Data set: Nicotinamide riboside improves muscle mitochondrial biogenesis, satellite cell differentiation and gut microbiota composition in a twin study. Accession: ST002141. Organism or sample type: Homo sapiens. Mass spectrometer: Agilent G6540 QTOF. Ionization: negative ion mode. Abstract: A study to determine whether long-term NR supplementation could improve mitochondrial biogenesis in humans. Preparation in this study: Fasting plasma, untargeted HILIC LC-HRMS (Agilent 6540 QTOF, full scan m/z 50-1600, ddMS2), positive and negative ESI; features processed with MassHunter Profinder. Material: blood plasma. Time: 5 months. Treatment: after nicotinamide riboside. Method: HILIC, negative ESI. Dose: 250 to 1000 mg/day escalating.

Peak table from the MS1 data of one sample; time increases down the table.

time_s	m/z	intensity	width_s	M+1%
149	671.006	8.2e2	7	-
149	697.006	7.9e2	4	-
149	638.999	7.8e2	15	-
149	741.003	7.7e2	23	-
150	400.992	1.2e3	15	-
150	562.999	1.1e3	23	-
150	590.995	1.0e3	26	-
150	568.999	9.4e2	31	-
150	250.993	9.2e2	4	-
150	532.997	8.9e2	22	-
150	394.984	8.5e2	3	-
150	531.000	8.3e2	17	-
150	661.000	8.3e2	7	-
150	570.998	8.0e2	6	-
150	336.992	1.2e3	15	-
150	382.996	1.0e3	21	-
150	436.994	1.0e3	34	-
150	558.999	1.0e3	7	-
150	651.003	1.0e3	6	-
150	344.984	1.0e3	12	-
150	499.000	1.0e3	45	-
150	526.998	9.7e2	25	-
150	524.990	9.7e2	4	-
150	642.999	9.3e2	25	-
150	496.997	9.3e2	11	-
150	414.996	9.0e2	4	-
150	423.000	8.4e2	8	-
150	306.996	8.3e2	6	-
150	619.002	8.1e2	28	-
150	831.005	8.0e2	17	-
150	739.002	7.8e2	37	-
151	334.994	1.2e3	9	-
151	432.998	1.2e3	4	-
151	599.004	1.1e3	20	-
151	468.996	1.1e3	12	-
151	566.997	1.0e3	16	-
151	607.003	1.0e3	11	-
151	448.994	1.0e3	35	-
151	488.997	1.0e3	21	-
151	492.994	9.9e2	9	-
151	458.992	9.8e2	11	-
151	885.546	9.8e2	4	-
151	364.996	9.8e2	5	-
151	623.001	9.6e2	13	-
151	679.001	9.6e2	33	-
151	707.002	9.6e2	13	-
151	352.993	8.5e2	4	-
151	759.003	8.3e2	57	-
151	729.008	8.2e2	19	-
151	518.997	8.2e2	21	-
151	735.001	8.0e2	40	-
151	329.003	7.8e2	7	-
151	757.000	7.8e2	13	-
152	484.998	1.2e3	20	-
152	438.992	1.1e3	21	-
152	394.992	1.1e3	6	-
152	191.019	1.1e3	6	-
152	418.993	1.0e3	20	-
152	473.002	1.0e3	4	-
152	388.995	9.4e2	10	-
152	341.000	9.4e2	3	-
152	532.996	9.2e2	38	-
152	600.995	9.1e2	6	-
152	424.987	8.6e2	18	-
152	536.997	8.6e2	12	-
152	626.999	8.3e2	18	-
152	346.997	8.2e2	4	-
152	280.988	8.2e2	9	-
152	777.003	7.8e2	28	-
152	442.993	7.8e2	4	-
152	384.995	1.1e3	10	-
152	578.997	9.8e2	21	-
152	680.996	9.6e2	7	-
152	634.994	9.5e2	26	-
152	506.995	9.1e2	18	-
152	534.993	9.0e2	15	-
152	632.992	8.6e2	7	-
152	863.000	8.6e2	8	-
152	629.001	8.0e2	21	-
152	348.994	7.9e2	29	-
152	768.996	7.9e2	3	-
152	823.003	7.7e2	6	-
153	362.990	9.9e2	7	-
153	576.996	9.6e2	16	-
153	307.000	9.5e2	17	-
153	336.997	9.3e2	6	-
153	633.001	8.6e2	17	-
153	682.997	8.1e2	12	-
153	540.994	1.1e3	45	-
153	332.996	1.0e3	36	-
153	474.993	1.0e3	16	-
153	370.993	9.7e2	21	-
153	304.990	9.7e2	9	-
153	598.992	9.1e2	4	-
153	686.999	8.6e2	17	-
153	460.998	8.1e2	7	-
153	444.991	7.8e2	15	-
154	596.997	9.1e2	12	-
154	412.999	8.5e2	8	-
154	346.991	8.4e2	10	-
154	609.000	8.1e2	8	-
154	672.994	8.0e2	14	-
155	464.997	1.1e3	29	-
155	368.986	1.0e3	12	-
155	535.004	9.4e2	4	-
155	274.995	8.9e2	6	-
155	695.003	8.8e2	15	-
155	564.993	8.5e2	18	-
155	372.994	8.5e2	7	-
155	420.999	8.4e2	7	-
155	647.004	8.2e2	18	-
155	510.998	7.9e2	11	49
155	721.002	7.9e2	34	-
155	426.991	1.1e3	9	-
155	614.999	9.8e2	28	-
155	603.005	7.7e2	9	-
156	262.995	9.7e2	6	-
156	470.998	9.5e2	9	-
156	637.004	8.2e2	3	-
156	586.993	7.9e2	6	-
156	690.996	7.7e2	13	-
156	514.995	9.6e2	26	-
156	480.998	9.0e2	7	-
156	322.996	7.9e2	4	-
156	841.007	7.7e2	24	-
157	604.999	9.7e2	42	-
157	659.000	9.0e2	12	-
157	542.996	9.0e2	16	-
157	780.999	7.7e2	39	-
158	350.996	1.2e3	8	-
158	472.997	1.0e3	30	-
158	434.996	9.8e2	32	-
158	498.988	8.5e2	4	-
158	563.002	8.0e2	7	-
158	773.004	7.8e2	20	-
158	761.005	9.7e2	12	-
158	528.996	9.3e2	20	-
158	558.992	9.0e2	8	-
158	957.007	8.5e2	12	-
158	574.998	8.4e2	17	-
158	552.992	8.4e2	12	-
158	634.992	8.3e2	6	-
158	316.991	8.3e2	9	-
158	592.998	8.1e2	15	-
158	342.988	8.1e2	3	-
158	406.999	7.9e2	5	-
158	423.003	7.8e2	7	-
159	572.993	9.5e2	3	-
159	606.998	8.7e2	28	-
159	302.989	8.5e2	10	-
159	654.998	7.7e2	11	-
160	344.986	1.1e3	11	-
160	452.997	1.0e3	28	-
160	342.030	1.0e3	17	-
160	402.993	8.9e2	9	-
160	699.005	8.7e2	20	-
160	725.003	8.6e2	7	-
160	601.000	8.6e2	12	-
160	779.003	8.4e2	24	-
160	669.005	8.1e2	29	-
160	676.999	7.7e2	27	-
160	522.996	1.2e3	61	-
160	372.998	8.7e2	4	-
160	424.991	8.5e2	12	-
160	460.993	8.2e2	14	-
160	486.995	8.0e2	7	-
160	610.999	7.8e2	6	-
161	491.000	1.1e3	9	-
161	765.005	9.1e2	35	-
161	360.992	8.6e2	24	-
161	666.996	8.5e2	9	-
161	680.996	8.4e2	6	-
161	398.990	7.8e2	7	-
161	356.996	1.1e3	23	-
161	376.994	1.1e3	8	-
161	483.000	9.5e2	17	-
161	478.997	9.1e2	39	-
161	330.994	8.3e2	7	-
161	774.998	7.7e2	10	-
162	813.014	7.8e2	17	-
163	338.995	1.1e3	12	-
163	314.993	9.4e2	4	-
163	456.991	8.7e2	13	-
163	286.978	8.0e2	6	-
163	240.991	7.7e2	10	-
164	538.999	1.0e3	30	-
164	371.000	1.0e3	9	-
164	384.991	8.6e2	5	-
164	583.000	8.5e2	10	-
164	587.004	8.1e2	19	-
164	290.989	7.9e2	5	-
164	584.996	9.6e2	15	-
164	504.995	9.1e2	13	-
164	433.000	8.7e2	7	-
165	312.991	1.0e3	27	-
165	458.992	9.9e2	31	-
165	340.996	9.1e2	4	-
165	428.994	8.3e2	18	-
165	697.004	8.2e2	15	-
165	749.001	8.1e2	48	-
